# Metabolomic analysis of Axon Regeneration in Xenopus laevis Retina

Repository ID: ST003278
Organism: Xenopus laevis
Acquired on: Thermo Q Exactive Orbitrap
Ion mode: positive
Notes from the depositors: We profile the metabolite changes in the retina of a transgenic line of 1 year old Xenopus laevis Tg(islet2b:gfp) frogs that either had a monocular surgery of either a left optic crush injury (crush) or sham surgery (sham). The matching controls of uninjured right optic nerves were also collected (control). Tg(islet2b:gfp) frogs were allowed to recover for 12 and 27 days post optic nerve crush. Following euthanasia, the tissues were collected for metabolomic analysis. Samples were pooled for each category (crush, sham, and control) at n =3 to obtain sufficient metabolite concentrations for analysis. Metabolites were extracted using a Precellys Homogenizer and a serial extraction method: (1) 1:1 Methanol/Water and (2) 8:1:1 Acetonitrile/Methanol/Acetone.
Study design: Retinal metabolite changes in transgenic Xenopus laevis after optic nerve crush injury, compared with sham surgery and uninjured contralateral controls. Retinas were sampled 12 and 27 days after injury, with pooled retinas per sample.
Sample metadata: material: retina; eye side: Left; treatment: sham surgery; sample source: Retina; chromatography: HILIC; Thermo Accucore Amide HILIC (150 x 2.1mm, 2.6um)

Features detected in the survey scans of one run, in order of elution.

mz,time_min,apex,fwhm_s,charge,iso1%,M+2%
608.383,1.49,4.7e5,4,-,-,-
434.266,1.49,4.7e5,4,-,-,-
252.143,1.49,4.7e5,5,-,-,-
122.096,1.49,4.5e5,4,-,-,-
228.232,1.49,4.5e5,4,-,-,-
219.094,1.49,4.5e5,4,-,-,-
129.138,1.49,4.5e5,4,-,-,-
439.221,1.49,4.4e5,4,-,-,-
114.128,1.49,4.4e5,4,-,-,-
254.283,1.49,4.3e5,4,-,-,-
586.450,1.49,4.3e5,4,-,-,-
659.581,1.49,4.3e5,3,-,-,-
215.125,1.49,4.3e5,5,-,-,-
424.362,1.49,4.2e5,3,-,-,-
659.351,1.49,4.2e5,5,-,-,-
186.185,1.49,4.1e5,5,-,-,-
445.312,1.49,4.0e5,5,-,-,-
415.302,1.49,4.0e5,4,-,-,-
703.377,1.49,3.9e5,4,-,-,-
166.086,1.49,3.8e5,5,-,-,-
449.347,1.49,3.8e5,3,-,-,-
484.383,1.49,3.7e5,3,-,-,-
474.268,1.49,3.6e5,5,-,-,-
327.200,1.49,3.6e5,8,-,-,-
528.409,1.49,3.5e5,3,-,-,-
405.052,1.49,3.5e5,4,-,-,-
495.089,1.49,3.5e5,6,-,-,-
830.500,1.49,3.4e5,5,-,-,-
314.216,1.49,3.4e5,5,-,-,-
796.539,1.49,3.4e5,3,-,-,-
326.253,1.49,3.3e5,5,-,-,-
280.190,1.49,3.3e5,4,-,-,-
328.138,1.49,3.2e5,5,-,-,-
545.244,1.49,3.2e5,5,-,-,-
473.263,1.49,3.2e5,4,-,-,-
276.268,1.49,3.2e5,5,-,-,-
669.416,1.49,3.2e5,4,-,-,-
526.357,1.49,3.1e5,3,-,-,-
352.304,1.49,3.0e5,8,-,-,-
396.331,1.49,2.9e5,4,-,-,-
572.435,1.49,2.8e5,5,-,-,-
391.192,1.49,2.8e5,6,-,-,-
531.385,1.49,2.8e5,5,-,-,-
479.094,1.49,2.7e5,9,-,-,-
525.286,1.49,2.7e5,4,-,-,-
652.409,1.49,2.7e5,6,-,-,-
340.356,1.49,2.7e5,6,-,-,-
630.476,1.49,2.6e5,4,-,-,-
540.372,1.49,2.6e5,6,-,-,-
340.257,1.49,2.5e5,4,-,-,-
472.362,1.49,2.5e5,4,-,-,-
173.029,1.49,2.5e5,5,-,-,-
496.340,1.49,2.5e5,3,-,-,-
540.424,1.49,2.5e5,5,-,-,-
245.128,1.49,2.4e5,8,-,-,-
616.461,1.49,2.3e5,3,-,-,-
91.054,1.49,2.2e5,5,-,-,-
474.290,1.49,2.2e5,6,-,-,-
516.388,1.49,2.2e5,5,-,-,-
284.339,1.63,2.0e5,6,-,-,-
476.305,1.65,1.4e6,5,1,18,-
79.990,1.65,9.5e5,4,-,-,-
620.435,1.65,7.5e5,5,1,36,7
654.395,1.65,6.7e5,5,1,39,31
139.123,1.65,3.9e5,5,-,-,-
240.180,1.65,2.8e5,5,-,-,-
482.403,1.65,2.5e5,4,1,29,-
742.448,1.65,2.4e5,5,1,48,39
196.205,1.65,2.4e5,4,-,-,-
111.092,1.65,2.1e5,5,-,-,-
615.325,1.65,1.7e5,5,1,42,-
182.190,1.65,1.7e5,4,-,-,-
167.154,1.67,2.0e6,5,1,9,4
432.279,1.67,2.0e6,5,1,21,2
300.325,1.67,1.9e6,5,1,19,-
261.130,1.67,1.9e6,5,1,11,-
256.175,1.67,1.6e6,5,1,10,-
360.361,1.67,1.4e6,5,1,29,-
217.104,1.67,1.4e6,5,1,9,-
349.182,1.67,1.2e6,5,1,14,-
198.097,1.67,1.1e6,5,-,-,-
282.315,1.67,1.1e6,5,1,15,29
318.291,1.67,1.1e6,5,1,18,28
180.058,1.67,1.1e6,5,1,9,-
576.409,1.67,1.0e6,5,1,28,8
233.200,1.67,9.8e5,5,1,14,-
532.382,1.67,9.7e5,5,1,36,6
353.144,1.67,9.6e5,5,1,30,-
566.343,1.67,9.6e5,5,1,28,26
263.088,1.67,9.4e5,5,1,22,-
133.076,1.67,9.3e5,5,1,8,-
321.130,1.67,9.2e5,5,1,17,-
520.331,1.67,9.2e5,5,1,25,-
610.370,1.67,8.4e5,5,1,33,32
365.156,1.67,8.3e5,5,1,18,-
393.208,1.67,7.8e5,5,1,14,-
488.356,1.67,7.7e5,5,1,33,-
409.182,1.67,7.1e5,5,1,12,-
346.309,1.67,6.8e5,5,1,29,-
118.086,1.67,6.5e5,5,-,-,-
324.150,1.67,6.4e5,5,1,19,-
522.317,1.67,6.3e5,5,1,31,32
125.107,1.67,6.3e5,5,-,-,-
698.422,1.67,6.2e5,5,1,31,25
277.104,1.67,6.0e5,5,-,-,-
328.232,1.67,5.7e5,5,1,12,51
453.208,1.67,5.4e5,5,1,23,-
664.461,1.67,5.3e5,5,1,48,14
203.175,1.67,5.3e5,5,-,-,-
195.122,1.67,5.2e5,5,-,-,-
228.268,1.67,5.2e5,5,1,20,-
118.123,1.67,5.2e5,5,-,-,-
132.102,1.67,5.2e5,5,-,-,-
212.149,1.67,5.0e5,5,-,-,-
393.284,1.67,4.9e5,5,1,23,-
337.145,1.67,4.9e5,5,1,21,-
318.278,1.67,4.8e5,5,1,18,-
437.234,1.67,4.7e5,5,1,16,-
273.166,1.67,4.7e5,5,-,-,-
326.377,1.67,4.7e5,5,1,29,-
444.330,1.67,4.6e5,5,1,25,-
239.148,1.67,4.5e5,5,-,-,-
208.117,1.67,4.5e5,5,-,-,-
597.338,1.67,4.4e5,5,1,31,-
123.055,1.67,4.3e5,5,-,-,-
493.312,1.67,4.3e5,5,1,28,-
421.316,1.67,4.2e5,5,1,18,-
352.181,1.67,4.2e5,5,1,27,-
314.304,1.67,4.1e5,5,1,19,-
460.268,1.67,4.1e5,5,1,37,-
141.138,1.67,4.0e5,5,-,-,-
342.335,1.67,3.9e5,5,1,34,-
587.273,1.67,3.9e5,5,1,24,34
313.320,1.67,3.9e5,5,1,20,-
641.364,1.67,3.9e5,5,1,27,-
497.234,1.67,3.8e5,5,1,20,-
553.312,1.67,3.8e5,5,1,31,-
527.273,1.67,3.7e5,5,1,24,40
277.113,1.67,3.6e5,5,1,26,-
483.164,1.67,3.6e5,5,1,33,-
440.408,1.67,3.6e5,5,1,26,-
478.291,1.67,3.6e5,5,1,38,29
708.487,1.67,3.5e5,5,1,36,-
296.294,1.67,3.5e5,5,-,-,-
312.288,1.67,3.5e5,5,1,23,-
631.299,1.67,3.5e5,5,1,43,29
430.242,1.67,3.4e5,5,1,27,74
160.133,1.67,3.4e5,5,-,-,-
132.003,1.67,3.3e5,6,-,-,-
414.335,1.67,3.2e5,5,1,34,-
483.247,1.67,3.1e5,5,1,20,26
449.286,1.67,3.1e5,5,-,-,-
348.325,1.67,3.1e5,5,1,28,-
144.982,1.67,3.0e5,5,-,-,-
675.325,1.67,3.0e5,5,-,-,-
155.144,1.67,3.0e5,5,-,-,-
270.278,1.67,2.9e5,5,1,22,-
537.338,1.67,2.9e5,5,1,30,-
581.364,1.67,2.9e5,5,1,30,-
119.118,1.67,2.9e5,5,-,-,-
233.078,1.67,2.9e5,5,-,-,-
481.260,1.67,2.8e5,5,1,21,-
285.289,1.67,2.8e5,5,-,-,-
368.424,1.67,2.8e5,5,-,-,-
271.273,1.67,2.8e5,5,-,-,-
342.101,1.67,2.7e5,5,1,24,-
509.286,1.67,2.7e5,5,1,29,-
543.247,1.67,2.6e5,5,-,-,-
685.390,1.67,2.5e5,4,1,41,-
541.260,1.67,2.5e5,5,-,-,-
366.291,1.67,2.5e5,5,1,22,34
116.107,1.67,2.5e5,5,-,-,-
268.211,1.67,2.3e5,5,-,-,-
571.299,1.67,2.3e5,5,1,37,25
220.090,1.67,2.3e5,5,-,-,-
299.305,1.67,2.3e5,5,-,-,-
331.208,1.67,2.3e5,5,-,-,-
526.429,1.67,2.3e5,5,-,-,-
301.074,1.67,2.2e5,5,-,-,-
328.138,1.67,2.2e5,5,-,-,-
429.371,1.67,2.2e5,5,1,27,-
368.351,1.67,2.1e5,5,-,-,-
242.283,1.67,2.1e5,5,-,-,-
153.138,1.67,2.1e5,5,-,-,-
499.220,1.67,2.1e5,4,-,-,-
338.260,1.67,2.1e5,5,-,-,-
719.351,1.67,2.1e5,5,1,41,35
371.091,1.67,2.0e5,5,-,-,-
251.184,1.67,1.9e5,5,-,-,-
752.513,1.67,1.9e5,5,-,-,-
786.474,1.67,1.9e5,5,1,52,30
434.265,1.67,1.9e5,5,-,-,-
398.240,1.67,1.8e5,6,-,-,-
190.086,1.67,1.8e5,5,-,-,-
173.078,1.67,1.8e5,4,-,-,-
283.174,1.67,1.8e5,5,-,-,-
340.320,1.67,1.8e5,5,-,-,-
438.377,1.67,1.8e5,5,-,-,-
512.414,1.67,1.8e5,5,1,29,-
285.327,1.67,1.8e5,5,-,-,-
